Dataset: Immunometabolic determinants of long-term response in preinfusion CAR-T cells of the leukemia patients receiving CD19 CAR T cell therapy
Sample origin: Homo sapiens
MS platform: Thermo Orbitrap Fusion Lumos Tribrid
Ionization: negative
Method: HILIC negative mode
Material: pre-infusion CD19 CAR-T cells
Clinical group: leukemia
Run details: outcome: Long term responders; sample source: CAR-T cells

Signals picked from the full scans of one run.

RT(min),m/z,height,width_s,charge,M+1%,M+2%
6.26,212.0901,4.6e4,10,-,-,-
6.26,170.0070,4.0e4,3,-,-,-
6.26,156.9445,3.1e4,34,-,-,-
6.27,132.0125,4.9e4,12,-,-,-
6.28,307.0325,2.1e5,2,1,34,-
6.28,370.8688,7.2e4,14,-,-,-
6.28,338.9736,6.5e4,3,-,-,-
6.28,241.0033,6.0e4,4,-,-,-
6.28,258.9436,4.5e4,5,-,-,-
6.28,200.9854,2.3e5,4,-,-,-
6.28,367.0008,1.9e5,3,-,-,-
6.28,143.0264,1.7e5,6,-,-,-
6.28,325.0160,1.4e5,3,-,-,-
6.28,533.0168,9.0e4,3,-,-,-
6.28,202.9820,7.6e4,4,-,-,-
6.28,368.9981,5.7e4,5,-,-,-
6.28,202.4724,4.6e4,2,-,-,-
6.28,295.0097,4.5e4,4,-,-,-
6.28,77.0575,3.4e4,4,-,-,-
6.28,202.1122,3.2e4,3,-,-,-
6.28,254.0196,2.9e4,3,-,-,-
6.29,121.0388,3.2e5,2,-,-,-
6.29,179.0032,2.3e5,6,-,-,-
6.29,475.0577,2.1e5,3,-,-,-
6.29,116.0354,2.1e5,23,-,-,-
6.29,394.0197,1.0e5,3,-,-,-
6.29,116.0099,9.9e4,3,-,-,-
6.29,120.8607,9.4e4,5,-,-,-
6.29,228.0041,6.9e4,3,-,-,-
6.29,511.0347,6.6e4,3,-,-,-
6.29,134.8948,4.8e4,6,-,-,-
6.29,303.0342,4.2e4,4,-,-,-
6.29,424.9602,3.5e4,2,-,-,-
6.29,283.0353,3.4e4,4,-,-,-
6.30,453.0760,3.2e5,4,1,13,-
6.30,409.1123,2.2e5,3,1,12,-
6.30,98.0248,1.5e5,10,-,-,-
6.30,323.0369,9.9e4,3,-,-,-
6.30,597.1104,5.8e4,3,-,-,-
6.30,431.0940,5.7e4,3,-,-,-
6.30,372.0379,5.5e4,3,-,-,-
6.30,325.0339,3.8e4,4,-,-,-
6.30,641.0738,3.8e4,2,-,-,-
6.31,264.0718,1.7e5,4,-,-,-
6.31,202.0581,1.6e5,4,-,-,-
6.31,261.0530,1.2e5,5,-,-,-
6.31,220.9697,9.9e4,4,-,-,-
6.31,118.0257,9.6e4,3,-,-,-
6.31,281.0522,5.2e4,4,-,-,-
6.31,118.0228,4.7e4,13,-,-,-
6.31,286.0540,4.5e4,3,-,-,-
6.31,350.0554,3.8e4,3,-,-,-
6.32,290.0037,3.3e5,6,1,19,-
6.32,73.0295,2.0e5,15,-,-,-
6.32,202.1025,9.3e4,6,-,-,-
6.32,181.0004,8.4e4,7,-,-,-
6.32,120.7074,7.6e4,4,-,-,-
6.32,355.0424,6.4e4,4,-,-,-
6.32,263.0657,4.1e4,3,-,-,-
6.32,649.1186,3.8e4,4,-,-,-
6.32,75.0421,3.7e4,6,-,-,-
6.32,627.1369,3.6e4,2,-,-,-
6.32,235.0380,3.4e4,3,-,-,-
6.32,461.1213,3.4e4,2,-,-,-
6.33,505.0840,1.9e5,4,-,-,-
6.33,202.0963,1.8e5,7,-,-,-
6.33,76.0484,1.7e5,5,-,-,-
6.33,397.0270,1.1e5,5,-,-,-
6.33,294.1005,9.7e4,3,-,-,-
6.33,316.0825,9.3e4,4,-,-,-
6.33,202.8093,8.7e4,5,-,-,-
6.33,201.3519,8.5e4,6,-,-,-
6.33,338.0644,8.1e4,4,-,-,-
6.33,333.0612,4.1e4,4,-,-,-
6.33,133.0020,3.4e4,7,-,-,-
6.33,232.0379,3.4e4,4,-,-,-
6.33,671.1017,3.1e4,2,-,-,-
6.33,541.0609,3.1e4,4,-,-,-
6.34,178.2928,9.7e4,3,-,-,-
6.34,229.0477,6.3e4,4,-,-,-
6.34,424.0465,4.9e4,5,-,-,-
6.34,563.0422,3.7e4,4,-,-,-
6.35,161.0456,2.9e5,5,1,9,-
6.35,513.1283,2.6e5,5,-,-,-
6.35,231.0113,2.1e5,6,-,-,-
6.35,105.0743,1.5e5,4,-,-,-
6.35,201.6864,1.1e5,7,-,-,-
6.35,87.0637,9.8e4,4,-,-,-
6.35,133.0603,8.6e4,5,-,-,-
6.35,202.1057,8.1e4,5,-,-,-
6.35,151.3264,6.8e4,4,-,-,-
6.35,150.8164,6.3e4,4,-,-,-
6.35,149.0642,5.0e4,4,-,-,-
6.35,679.1453,4.7e4,4,-,-,-
6.35,363.0874,3.2e4,2,-,-,-
6.35,152.0718,2.9e4,5,-,-,-
6.36,535.1106,2.0e5,4,-,-,-
6.36,202.4742,1.5e5,5,-,-,-
6.36,202.0995,1.4e5,5,-,-,-
6.36,172.0494,1.4e5,5,-,-,-
6.36,209.0291,1.4e5,4,-,-,-
6.36,346.1094,1.3e5,4,-,-,-
6.36,320.0300,1.2e5,4,-,-,-
6.36,330.1111,1.0e5,4,-,-,-
6.36,201.0710,9.8e4,5,-,-,-
6.36,236.0483,9.5e4,5,-,-,-
6.36,258.0303,8.3e4,7,-,-,-
6.36,233.0085,7.5e4,5,-,-,-
6.36,371.1365,6.3e4,4,-,-,-
6.36,324.1276,5.6e4,4,-,-,-
6.36,709.1718,5.2e4,2,-,-,-
6.36,250.9960,5.0e4,5,-,-,-
6.36,454.0724,4.5e4,3,-,-,-
6.36,189.0262,3.5e4,5,-,-,-
6.36,701.1253,2.9e4,3,-,-,-
6.37,116.9286,2.7e5,3,-,-,-
6.37,565.1367,2.5e5,4,-,-,-
6.37,543.1548,2.5e5,3,-,-,-
6.37,116.0255,2.1e5,23,-,-,-
6.37,333.1499,1.9e5,4,-,-,-
6.37,355.1318,1.8e5,4,-,-,-
6.37,382.1190,1.7e5,5,-,-,-
6.37,368.0911,1.6e5,4,-,-,-
6.37,233.0738,1.6e5,5,-,-,-
6.37,360.1373,1.2e5,4,-,-,-
6.37,427.0535,8.1e4,4,-,-,-
6.37,578.1605,6.1e4,4,-,-,-
6.37,194.9889,6.0e4,11,-,-,-
6.37,211.0260,5.9e4,4,-,-,-
6.37,385.0684,5.9e4,4,-,-,-
6.37,542.1517,5.4e4,2,-,-,-
6.37,731.1530,5.0e4,3,-,-,-
6.37,352.0928,3.6e4,8,-,-,-
6.37,167.0360,3.4e4,107,-,-,-
6.37,548.1349,3.3e4,5,-,-,-
6.37,175.0571,3.0e4,5,-,-,-
6.38,254.0521,4.2e4,3,-,-,-
6.38,429.0502,3.3e4,4,-,-,-
6.39,337.0588,2.4e5,4,-,-,-
6.39,368.1561,2.1e5,7,1,24,-
6.39,101.0245,1.9e5,11,-,-,-
6.39,129.0557,1.9e5,4,-,-,-
6.39,91.0302,1.3e5,3,-,-,-
6.39,201.6819,9.1e4,6,-,-,-
6.39,451.0979,9.0e4,3,-,-,-
6.39,421.0715,6.9e4,3,-,-,-
6.39,271.0294,3.1e4,3,-,-,-
6.40,307.0325,1.1e5,5,-,-,-
6.40,295.0646,1.1e5,6,-,-,-
6.40,419.0622,9.1e4,4,-,-,-
6.40,389.0354,3.6e4,5,-,-,-
6.40,501.0647,3.3e4,4,-,-,-
6.40,390.9820,2.9e4,4,-,-,-
6.41,116.9725,1.7e5,3,-,-,-
6.42,127.0013,1.1e5,9,-,-,-
6.42,313.0144,3.5e4,4,-,-,-
6.43,305.0231,2.6e5,5,-,-,-
6.43,387.0261,1.2e5,5,-,-,-
6.43,370.8687,4.7e4,8,-,-,-
6.43,440.9492,3.2e4,4,-,-,-
6.43,194.9398,3.0e4,5,-,-,-
6.44,128.0353,2.9e5,3,-,-,-
6.44,94.9806,1.3e5,8,-,-,-
6.44,292.8915,1.3e5,6,-,-,-
6.44,141.0214,1.1e5,9,-,-,-
6.44,141.0229,1.1e5,6,-,-,-
6.44,118.9696,6.4e4,8,-,-,-
6.44,208.0589,4.5e4,6,-,-,-
6.44,202.4763,4.5e4,5,-,-,-
6.44,289.9920,3.0e4,8,-,-,-
6.45,91.0302,1.3e5,4,-,-,-
6.45,350.0833,8.5e4,5,-,-,-
6.45,276.9429,6.1e4,6,-,-,-
6.45,245.0707,4.5e4,9,-,-,-
6.45,278.0004,4.1e4,4,-,-,-
6.45,418.9129,4.0e4,5,-,-,-
6.45,432.0867,3.7e4,4,-,-,-
6.45,168.0667,3.6e4,11,-,-,-
6.45,469.0291,3.5e4,5,-,-,-
6.45,278.9975,3.3e4,6,-,-,-
6.45,72.9931,2.5e5,13,-,-,-
6.45,115.0401,2.4e5,4,-,-,-
6.45,116.0255,2.2e5,8,-,-,-
6.45,129.0557,1.8e5,3,1,9,-
6.45,256.9610,1.6e5,6,-,-,-
6.45,254.9610,1.5e5,6,-,-,-
6.45,244.0357,1.1e5,6,-,-,-
6.45,271.0546,1.1e5,6,-,-,-
6.45,314.9280,1.1e5,6,-,-,-
6.45,235.9535,1.0e5,4,-,-,-
6.45,310.9021,7.0e4,7,-,-,-
6.45,358.9461,6.8e4,5,-,-,-
6.45,142.0873,6.2e4,9,-,-,-
6.45,313.9310,5.8e4,5,-,-,-
6.45,336.9641,5.6e4,4,-,-,-
6.45,336.9098,5.2e4,4,-,-,-
6.45,395.1435,4.6e4,5,-,-,-
6.45,246.0328,4.5e4,5,-,-,-
6.45,267.0654,4.4e4,11,-,-,-
6.45,396.9308,3.7e4,5,-,-,-
